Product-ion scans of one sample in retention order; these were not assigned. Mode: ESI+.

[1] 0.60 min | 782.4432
80.9473 24
196.8642 24
198.8613 26
254.8227 58
256.8196 100
258.8166 39
314.7780 35
316.7746 19
372.7363 30
374.7325 25

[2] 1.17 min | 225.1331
89.0592 100
101.0592 87
107.0697 44
119.0698 21
133.0853 18
145.0854 26
151.0960 14
163.0960 22
207.0755 12
225.1304 62

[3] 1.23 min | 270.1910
107.0703 35
179.0696 37
210.0754 37
224.0910 71
224.1285 63
234.0760 60
252.0492 50
252.0830 100
252.1237 80
252.1592 73

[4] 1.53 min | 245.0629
126.0115 1
187.0568 2
199.0737 1
199.1099 1
203.1051 1
217.0836 1
227.0679 1
227.1038 1
227.1417 1
245.0622 100

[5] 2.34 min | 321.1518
303.1405 82
304.1440 9
321.1507 100

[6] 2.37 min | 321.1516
303.1402 87
304.1438 9
321.1504 100

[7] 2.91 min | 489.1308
277.0955 2
321.1209 1
365.1470 3
409.1732 37
410.1765 4
489.1296 100

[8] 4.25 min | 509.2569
509.1207 3
509.1617 8
509.1992 14
509.3064 100

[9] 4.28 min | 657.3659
657.3654 100

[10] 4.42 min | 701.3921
701.3897 100
701.4932 3

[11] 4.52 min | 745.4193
745.4166 100

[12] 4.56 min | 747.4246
746.4205 100
746.5339 4
747.4232 92
747.5377 3
747.5909 3

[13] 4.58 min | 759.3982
275.1094 1
319.1360 1
363.1621 2
407.1887 1
451.2149 1
759.3962 100

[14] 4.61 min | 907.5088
907.5055 100
907.6580 3
907.7286 3

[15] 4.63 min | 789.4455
789.4423 100
789.5667 3
789.6239 3

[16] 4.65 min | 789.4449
789.4419 100
789.5657 4
789.6234 3

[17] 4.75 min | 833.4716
833.4683 100
833.6010 4
833.6652 4

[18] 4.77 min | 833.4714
833.4680 100
833.6016 4
833.6649 4

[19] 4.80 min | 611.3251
610.3080 1
611.3223 100

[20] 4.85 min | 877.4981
877.4944 100
877.6472 3
877.7071 3

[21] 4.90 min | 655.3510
655.3487 100

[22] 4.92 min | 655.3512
655.3481 100

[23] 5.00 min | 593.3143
593.3124 100

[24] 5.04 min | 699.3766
698.3618 29
699.3735 100

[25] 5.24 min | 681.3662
680.3533 10
681.3635 100

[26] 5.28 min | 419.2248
89.0593 1
133.0851 1
295.1425 1
419.2197 100

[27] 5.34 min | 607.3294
607.3274 100

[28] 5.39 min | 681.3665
681.3635 100

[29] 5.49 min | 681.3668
680.3518 27
681.3636 100

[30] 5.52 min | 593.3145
470.2632 1
593.3123 100

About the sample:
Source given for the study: environmental samples
Acquired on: LTQ Orbitrap Elite
Material: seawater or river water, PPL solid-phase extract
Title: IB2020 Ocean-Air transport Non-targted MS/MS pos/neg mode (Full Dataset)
